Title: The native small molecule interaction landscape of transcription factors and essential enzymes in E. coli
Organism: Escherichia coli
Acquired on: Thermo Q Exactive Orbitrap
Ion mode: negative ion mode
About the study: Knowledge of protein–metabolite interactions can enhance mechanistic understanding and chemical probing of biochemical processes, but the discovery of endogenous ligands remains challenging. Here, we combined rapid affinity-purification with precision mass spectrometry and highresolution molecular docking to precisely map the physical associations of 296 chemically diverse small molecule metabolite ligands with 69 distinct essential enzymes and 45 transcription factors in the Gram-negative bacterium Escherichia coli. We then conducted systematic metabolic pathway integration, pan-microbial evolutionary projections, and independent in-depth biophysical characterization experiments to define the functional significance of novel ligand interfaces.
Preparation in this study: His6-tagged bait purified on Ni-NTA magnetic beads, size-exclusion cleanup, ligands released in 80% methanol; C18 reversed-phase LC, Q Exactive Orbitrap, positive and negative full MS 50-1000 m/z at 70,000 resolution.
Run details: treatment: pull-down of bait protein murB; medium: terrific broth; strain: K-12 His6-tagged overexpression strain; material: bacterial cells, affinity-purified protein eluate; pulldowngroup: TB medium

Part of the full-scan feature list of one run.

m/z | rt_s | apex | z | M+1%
283.137 | 568 | 1.3e5 | - | -
271.155 | 568 | 1.1e5 | - | -
305.124 | 568 | 9.5e4 | - | -
485.212 | 568 | 9.1e4 | - | -
154.013 | 569 | 1.0e5 | - | -
265.029 | 572 | 1.3e5 | - | -
201.039 | 572 | 1.1e5 | - | -
417.213 | 572 | 8.2e4 | - | -
439.247 | 573 | 1.0e5 | - | -
619.299 | 575 | 1.2e5 | - | -
135.893 | 575 | 1.2e5 | - | -
355.139 | 575 | 9.2e4 | - | -
149.002 | 576 | 1.1e5 | - | -
198.113 | 576 | 1.1e5 | - | -
333.155 | 576 | 1.1e5 | - | -
195.102 | 576 | 9.9e4 | - | -
510.299 | 576 | 9.7e4 | - | -
231.050 | 576 | 8.4e4 | - | -
451.044 | 577 | 1.0e5 | - | -
136.942 | 577 | 9.0e4 | - | -
158.081 | 578 | 1.0e5 | - | -
451.030 | 582 | 1.3e5 | - | -
587.255 | 582 | 1.2e5 | - | -
283.137 | 582 | 1.1e5 | - | -
212.092 | 582 | 9.7e4 | - | -
246.106 | 582 | 9.1e4 | - | -
294.182 | 582 | 9.0e4 | - | -
157.032 | 582 | 7.9e4 | - | -
433.316 | 583 | 9.8e4 | - | -
180.988 | 583 | 8.0e4 | - | -
431.228 | 585 | 8.2e4 | - | -
203.092 | 586 | 1.0e5 | - | -
169.013 | 586 | 9.6e4 | - | -
150.055 | 586 | 8.8e4 | - | -
226.071 | 588 | 1.2e5 | - | -
892.230 | 591 | 1.3e5 | - | -
361.150 | 591 | 1.1e5 | - | -
216.095 | 591 | 9.3e4 | - | -
500.252 | 591 | 9.1e4 | - | -
